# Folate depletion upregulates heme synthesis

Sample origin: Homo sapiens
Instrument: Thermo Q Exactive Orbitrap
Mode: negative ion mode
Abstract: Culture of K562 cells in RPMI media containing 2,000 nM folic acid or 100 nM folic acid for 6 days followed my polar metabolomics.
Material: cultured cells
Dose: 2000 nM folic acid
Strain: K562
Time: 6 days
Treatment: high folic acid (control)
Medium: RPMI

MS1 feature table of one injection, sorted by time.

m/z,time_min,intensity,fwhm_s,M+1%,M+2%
376.089,3.82,1.2e5,35,-,-
184.941,3.86,4.4e5,19,-,-
184.993,3.86,2.2e5,9,-,-
259.057,3.86,1.3e5,24,-,-
822.581,3.86,1.2e5,19,-,-
351.093,3.86,8.5e4,19,-,-
184.980,3.90,2.8e5,17,-,-
185.038,3.90,2.6e5,9,-,-
152.035,3.90,2.5e5,37,-,-
246.062,3.90,1.4e5,33,-,-
301.068,3.90,1.4e5,79,-,-
333.092,3.90,1.3e5,19,-,-
80.998,3.90,1.1e5,17,-,-
282.025,3.93,3.3e5,17,-,-
124.004,3.93,2.6e5,11,-,-
210.002,3.93,1.8e5,24,-,-
255.062,3.93,1.6e5,37,-,-
256.236,3.93,1.5e5,18,-,-
428.045,3.93,1.4e5,16,-,-
127.008,3.93,1.3e5,13,-,-
402.068,3.93,1.3e5,30,-,-
123.020,3.93,1.1e5,22,-,-
211.036,3.93,1.1e5,24,-,-
361.089,3.93,9.8e4,5,-,-
227.067,3.93,9.6e4,6,-,-
188.020,3.97,3.8e5,22,-,-
289.056,3.97,3.2e5,30,-,-
333.046,3.97,1.5e5,40,-,-
276.044,3.97,1.0e5,22,-,-
172.061,3.97,9.5e4,9,-,-
83.014,3.97,9.1e4,22,-,-
99.009,4.00,7.7e5,19,-,-
133.051,4.00,3.0e5,26,-,-
115.004,4.00,2.9e5,26,-,-
171.030,4.00,1.1e5,26,-,-
463.082,4.00,1.0e5,16,-,-
116.035,4.00,9.5e4,39,-,-
146.046,4.00,8.7e4,22,-,-
143.035,4.04,8.7e5,24,10,-
261.061,4.04,3.6e5,25,10,-
200.056,4.04,2.5e5,28,-,-
314.052,4.04,2.5e5,25,13,-
177.040,4.04,2.3e5,30,-,-
287.004,4.04,1.2e5,16,-,-
129.030,4.04,1.1e5,26,-,-
473.068,4.04,1.0e5,14,-,-
364.089,4.04,9.8e4,33,-,-
139.999,4.04,9.8e4,9,-,-
281.041,4.04,8.6e4,13,-,-
100.040,4.08,8.0e5,28,-,-
348.057,4.08,4.9e5,29,11,7
287.052,4.08,3.6e5,17,-,-
272.041,4.08,3.2e5,46,-,-
136.004,4.08,1.0e5,24,-,-
433.062,4.08,9.2e4,14,-,-
169.062,4.08,8.6e4,13,-,-
429.079,4.10,1.7e5,26,-,-
110.036,4.11,3.4e5,11,-,-
420.079,4.11,2.1e5,26,23,-
103.040,4.11,1.8e5,26,-,-
113.036,4.11,1.5e5,22,-,-
265.056,4.11,1.1e5,17,-,-
240.012,4.11,9.1e4,26,-,-
155.083,4.15,3.4e5,15,-,-
331.031,4.15,3.0e5,25,-,-
290.088,4.15,9.3e4,23,-,-
330.047,4.18,4.2e5,36,18,-
213.052,4.18,3.4e5,39,-,-
184.061,4.18,2.5e5,15,-,-
159.041,4.18,2.5e5,15,-,-
161.028,4.18,1.5e5,26,-,-
208.025,4.18,1.2e5,35,-,-
164.035,4.18,1.0e5,39,-,-
231.051,4.20,7.2e5,28,10,-
241.035,4.22,6.7e5,4,-,-
355.031,4.22,6.5e5,4,19,-
443.047,4.22,5.7e5,5,-,-
180.030,4.22,5.2e5,32,13,-
172.958,4.22,4.4e5,11,-,-
298.057,4.22,3.9e5,27,13,-
219.014,4.22,3.8e5,24,-,-
155.046,4.22,3.1e5,37,-,-
415.052,4.22,2.7e5,5,-,-
357.047,4.22,2.4e5,4,-,-
368.110,4.22,2.2e5,22,16,-
297.025,4.22,2.1e5,5,-,-
399.057,4.22,1.7e5,6,-,-
139.015,4.22,1.7e5,22,-,-
257.030,4.22,1.4e5,19,-,-
353.099,4.22,1.3e5,27,-,-
299.041,4.22,1.3e5,9,-,-
239.020,4.22,1.1e5,14,-,-
863.590,4.22,9.5e4,15,-,-
369.047,4.22,9.4e4,4,-,-
310.057,4.22,9.4e4,6,-,-
393.085,4.22,9.0e4,5,-,-
123.902,4.22,8.6e4,24,-,-
201.088,4.22,8.5e4,24,-,-
134.061,4.26,5.3e5,28,-,-
321.064,4.26,2.7e5,18,-,-
224.044,4.26,1.2e5,12,-,-
195.041,4.26,8.9e4,26,-,-
266.030,4.26,8.9e4,19,-,-
196.998,4.26,8.7e4,26,-,-
75.011,4.29,4.5e5,17,-,-
197.057,4.29,1.5e5,69,-,-
219.051,4.29,8.9e4,28,-,-
227.039,4.31,8.5e4,17,-,-
141.067,4.33,9.1e5,15,7,-
320.071,4.33,3.4e5,28,19,11
189.034,4.33,1.7e5,24,-,-
135.971,4.33,9.0e4,39,-,-
136.040,4.33,8.6e4,35,-,-
77.013,4.36,5.7e5,22,-,-
105.008,4.36,3.1e5,19,-,-
75.012,4.36,1.9e5,13,-,-
251.077,4.36,1.9e5,24,-,-
862.586,4.36,1.8e5,17,-,-
201.004,4.36,1.1e5,15,-,-
75.001,4.36,1.1e5,15,-,-
313.020,4.36,1.0e5,17,-,-
159.030,4.40,5.2e5,15,-,-
142.996,4.40,3.5e5,17,-,-
103.007,4.40,2.2e5,15,-,-
228.015,4.40,1.8e5,12,-,-
315.036,4.40,1.8e5,4,-,-
263.004,4.40,1.4e5,7,-,-
323.062,4.40,1.1e5,30,-,-
359.073,4.40,9.5e4,17,-,-
397.089,4.40,8.7e4,11,-,-
192.051,4.44,7.6e5,11,-,-
206.067,4.44,7.5e5,26,-,-
350.109,4.44,6.2e5,10,15,-
271.057,4.44,5.7e5,10,10,-
232.046,4.44,5.6e5,19,-,-
75.011,4.44,4.9e5,15,-,-
132.012,4.44,4.9e5,11,-,-
75.006,4.44,4.2e5,9,-,-
253.046,4.44,4.0e5,12,21,-
439.099,4.44,3.9e5,12,25,-
217.035,4.44,3.3e5,63,-,-
251.041,4.44,2.5e5,16,-,-
437.214,4.44,1.7e5,11,26,-
169.062,4.44,1.7e5,17,-,-
75.026,4.44,1.7e5,11,-,-
276.072,4.44,1.2e5,35,-,-
329.063,4.44,1.2e5,36,-,-
321.082,4.44,1.2e5,14,-,-
130.014,4.44,1.1e5,9,-,-
203.056,4.44,1.0e5,9,-,-
359.062,4.44,8.8e4,17,-,-
166.015,4.44,8.5e4,30,-,-
269.030,4.46,4.6e5,31,14,-
240.085,4.46,2.1e5,11,-,-
322.114,4.46,1.3e5,9,-,-
357.075,4.47,5.7e5,8,30,-
319.048,4.47,3.0e5,8,-,-
352.125,4.47,2.8e5,6,-,-
396.057,4.47,2.6e5,9,-,-
322.077,4.47,2.5e5,12,-,-
354.047,4.47,2.4e5,9,-,-
88.040,4.47,2.4e5,11,-,-
356.079,4.47,2.2e5,5,-,-
288.053,4.47,1.8e5,10,-,-
214.072,4.47,1.7e5,22,-,-
334.059,4.47,1.6e5,5,-,-
100.004,4.47,1.5e5,13,-,-
231.032,4.47,1.4e5,5,-,-
312.035,4.47,1.2e5,13,-,-
325.068,4.47,1.1e5,69,-,-
364.125,4.47,1.0e5,9,-,-
219.101,4.47,1.0e5,11,-,-
262.057,4.47,9.7e4,12,-,-
425.003,4.49,5.8e5,4,18,-
359.114,4.49,3.3e5,9,-,-
386.969,4.49,2.9e5,7,-,-
265.002,4.49,2.2e5,9,-,-
427.134,4.49,1.2e5,12,-,-
101.024,4.51,6.6e5,34,-,-
373.104,4.51,4.9e5,14,33,-
307.112,4.51,4.7e5,21,19,-
318.083,4.51,3.5e5,82,-,-
146.082,4.51,3.0e5,11,-,-
391.071,4.51,2.7e5,20,-,-
228.126,4.51,2.5e5,13,-,-
363.038,4.51,2.5e5,7,-,-
342.045,4.51,2.0e5,10,-,-
263.040,4.51,1.7e5,15,-,-
171.030,4.51,1.7e5,22,-,-
218.094,4.51,1.5e5,9,-,-
281.041,4.51,1.5e5,11,-,-
218.067,4.51,1.3e5,11,-,-
387.057,4.51,1.2e5,18,-,-
343.078,4.51,1.2e5,17,-,-
361.058,4.51,1.1e5,12,-,-
303.083,4.51,1.1e5,24,-,-
266.030,4.51,9.7e4,11,-,-
231.014,4.51,9.1e4,6,-,-
477.069,4.53,4.1e5,9,22,-
288.041,4.53,4.0e5,11,-,-
424.036,4.53,2.1e5,9,-,-
332.043,4.53,1.0e5,9,-,-
99.009,4.54,8.5e5,13,-,-
304.067,4.54,4.8e5,19,14,-
332.062,4.54,4.6e5,46,25,-
430.099,4.54,4.4e5,20,-,-
230.030,4.54,4.4e5,12,-,-
363.074,4.54,4.1e5,7,11,32
374.073,4.54,3.9e5,19,17,-
194.530,4.54,3.8e5,19,-,-
430.060,4.54,3.4e5,13,-,-
393.046,4.54,3.3e5,19,-,-
149.045,4.54,2.8e5,15,-,-
183.041,4.54,2.3e5,13,-,-
326.050,4.54,2.2e5,18,-,-
317.051,4.54,1.7e5,18,-,-
357.046,4.54,1.6e5,12,-,-
345.094,4.54,1.6e5,14,-,-
303.053,4.54,1.5e5,10,-,-
476.073,4.54,1.4e5,9,-,-
329.032,4.54,1.4e5,10,-,-
163.051,4.54,1.4e5,13,-,-
261.025,4.54,1.3e5,57,-,-
392.064,4.54,1.3e5,8,-,-
291.053,4.54,1.2e5,11,-,-
389.084,4.54,1.2e5,15,-,-
181.062,4.54,1.2e5,28,-,-
369.058,4.54,9.7e4,17,-,-
305.062,4.54,9.3e4,12,-,-
166.051,4.54,9.2e4,28,-,-
342.083,4.54,9.2e4,13,-,-
441.115,4.54,9.2e4,44,-,-
562.159,4.54,9.0e4,11,-,-
170.018,4.54,8.6e4,9,-,-
443.095,4.54,8.6e4,17,-,-
432.078,4.58,8.5e5,32,19,2
186.029,4.58,6.0e5,17,-,-
168.030,4.58,5.7e5,17,-,-
112.004,4.58,4.1e5,17,-,-
186.108,4.58,3.9e5,15,-,-
110.976,4.58,3.8e5,13,-,-
186.055,4.58,3.5e5,15,-,-
358.041,4.58,3.0e5,15,-,-
73.029,4.58,2.5e5,15,-,-
242.067,4.58,2.5e5,18,-,-
184.062,4.58,2.2e5,17,-,-
178.012,4.58,2.0e5,17,-,-
285.025,4.58,1.9e5,17,-,-
127.999,4.58,1.6e5,15,-,-
344.062,4.58,1.6e5,19,-,-
491.085,4.58,1.6e5,12,-,-
392.084,4.58,1.5e5,18,-,-
225.052,4.58,1.5e5,5,-,-
127.027,4.58,1.4e5,15,-,-
193.061,4.58,1.4e5,19,-,-
220.179,4.58,1.0e5,11,-,-
235.046,4.58,1.0e5,11,-,-
383.073,4.58,9.6e4,24,-,-
292.067,4.58,9.0e4,22,-,-
208.023,4.62,6.7e5,22,-,-
356.062,4.62,5.3e5,13,-,-
199.072,4.62,4.8e5,19,-,-
205.035,4.62,4.1e5,41,-,-
115.070,4.62,4.0e5,15,-,-
88.004,4.62,3.4e5,19,-,-
459.087,4.62,2.0e5,15,10,-
291.072,4.62,1.6e5,12,-,-
198.004,4.62,1.5e5,17,-,-
685.204,4.62,1.5e5,16,-,-
373.089,4.62,1.4e5,10,-,-
397.128,4.62,1.3e5,15,-,-
87.045,4.62,1.2e5,32,-,-
313.057,4.62,1.1e5,12,-,-
93.034,4.62,8.9e4,35,-,-
494.076,4.62,8.7e4,6,-,-
329.051,4.62,8.7e4,11,-,-
307.031,4.64,3.0e5,18,-,-
413.082,4.64,2.9e5,19,-,-
174.041,4.65,7.8e5,22,-,-
186.052,4.65,7.7e5,13,-,-
144.030,4.65,5.7e5,19,-,-
406.080,4.65,5.6e5,13,14,-
185.972,4.65,4.4e5,17,-,-
215.535,4.65,4.0e5,19,-,-
154.015,4.65,3.6e5,24,-,-
85.029,4.65,3.3e5,22,-,-
303.036,4.65,2.6e5,19,5,-
350.073,4.65,2.2e5,27,-,-
161.009,4.65,1.9e5,19,-,-
846.592,4.65,1.8e5,26,-,-
411.045,4.65,1.5e5,14,-,-
229.083,4.65,1.4e5,20,-,-
342.598,4.65,1.3e5,6,-,-
82.030,4.65,1.0e5,15,-,-
341.080,4.65,8.8e4,24,-,-
254.030,4.67,2.3e5,22,-,-
406.039,4.67,1.8e5,23,-,-
255.233,4.69,6.4e5,86,-,-
241.083,4.69,4.8e5,19,16,-
186.014,4.69,3.9e5,6,-,-
313.068,4.69,3.4e5,30,-,-
151.051,4.69,3.4e5,17,-,-
186.070,4.69,3.1e5,13,-,-
171.139,4.69,2.6e5,188,-,-
190.072,4.69,2.2e5,24,-,-
95.980,4.69,2.2e5,76,-,-
196.025,4.69,2.1e5,30,-,-
349.078,4.69,1.6e5,21,-,-
133.051,4.69,1.5e5,19,-,-
227.020,4.69,1.4e5,54,-,-
604.101,4.69,1.4e5,14,16,-
219.051,4.69,1.3e5,22,-,-
405.083,4.69,1.3e5,13,-,-
292.031,4.69,1.2e5,10,-,-
171.103,4.69,1.1e5,41,-,-
387.068,4.69,1.1e5,14,-,-
272.077,4.69,1.1e5,27,-,-
233.154,4.69,1.0e5,79,-,-
401.084,4.71,1.1e5,17,-,-
176.056,4.72,3.1e5,24,-,-
165.041,4.72,2.0e5,104,-,-
342.096,4.72,2.0e5,8,-,-
121.041,4.72,1.6e5,22,-,-
362.073,4.72,1.5e5,15,-,-
337.041,4.72,1.4e5,24,-,-
340.067,4.72,1.4e5,29,-,-
270.023,4.72,1.3e5,18,-,-
186.034,4.76,5.7e5,9,-,-
378.085,4.76,4.0e5,11,20,12
184.961,4.76,3.9e5,80,-,-
286.057,4.76,3.0e5,42,-,-
268.046,4.76,2.2e5,17,-,-
199.170,4.76,1.9e5,65,-,-
260.046,4.76,1.6e5,5,-,-
409.050,4.76,1.5e5,13,-,-
152.035,4.76,1.5e5,24,-,-
458.122,4.76,1.4e5,12,-,-
269.078,4.76,1.2e5,20,-,-
330.083,4.76,1.1e5,51,-,-
149.035,4.76,1.1e5,17,-,-
372.057,4.76,1.0e5,19,-,-
239.020,4.76,1.0e5,27,-,-
239.140,4.76,9.8e4,55,-,-
377.086,4.76,9.7e4,19,-,-
319.598,4.76,9.0e4,9,-,-
261.042,4.78,5.2e5,15,-,-
138.020,4.80,5.4e5,17,-,-
167.046,4.80,3.6e5,45,-,-
305.051,4.80,3.5e5,36,19,-
110.025,4.80,3.4e5,24,-,-
185.057,4.80,3.0e5,37,-,-
119.035,4.80,2.6e5,32,-,-
113.024,4.80,2.4e5,32,-,-
115.076,4.80,2.1e5,130,-,-
423.066,4.80,1.7e5,13,-,-
415.063,4.80,1.7e5,10,-,-
227.067,4.80,1.6e5,32,-,-
183.041,4.80,1.5e5,50,-,-
127.040,4.80,1.4e5,17,-,-
157.033,4.80,1.3e5,17,-,-
164.065,4.80,1.2e5,11,-,-
215.033,4.80,1.1e5,11,-,-
492.100,4.80,1.1e5,13,-,-
434.095,4.80,8.9e4,13,-,-
147.045,4.83,7.1e5,15,-,-
109.041,4.83,5.0e5,15,-,-
429.079,4.83,5.0e5,14,24,-
230.067,4.83,4.4e5,22,-,-
277.056,4.83,3.3e5,15,-,-
98.001,4.83,2.9e5,24,-,-
105.019,4.83,2.4e5,32,-,-
163.025,4.83,2.3e5,17,-,-
214.046,4.83,2.1e5,9,-,-
297.073,4.83,2.0e5,35,-,-
388.052,4.83,1.6e5,16,-,-
249.025,4.83,1.5e5,17,-,-
173.096,4.83,1.3e5,11,-,-
285.109,4.83,1.2e5,9,-,-
210.052,4.83,1.2e5,13,-,-
135.020,4.83,1.1e5,11,-,-
327.083,4.83,1.1e5,56,-,-
196.061,4.83,1.0e5,22,-,-
83.014,4.83,1.0e5,17,-,-
320.062,4.83,9.5e4,51,-,-
343.078,4.83,9.2e4,25,-,-
420.078,4.83,8.6e4,16,-,-
220.046,4.87,7.3e5,22,-,-
320.071,4.87,1.7e5,21,30,-
324.084,4.87,1.7e5,29,8,-
111.020,4.87,1.3e5,24,-,-
273.061,4.87,1.3e5,25,-,-
227.031,4.87,1.1e5,19,-,-
154.087,4.87,1.1e5,15,-,-
287.052,4.87,1.0e5,35,-,-
197.057,4.87,9.9e4,56,-,-
318.047,4.87,9.7e4,29,-,-
520.094,4.87,9.6e4,10,14,-
261.061,4.87,9.6e4,20,-,-
194.046,4.87,8.5e4,39,-,-
375.105,4.89,9.7e4,37,-,-
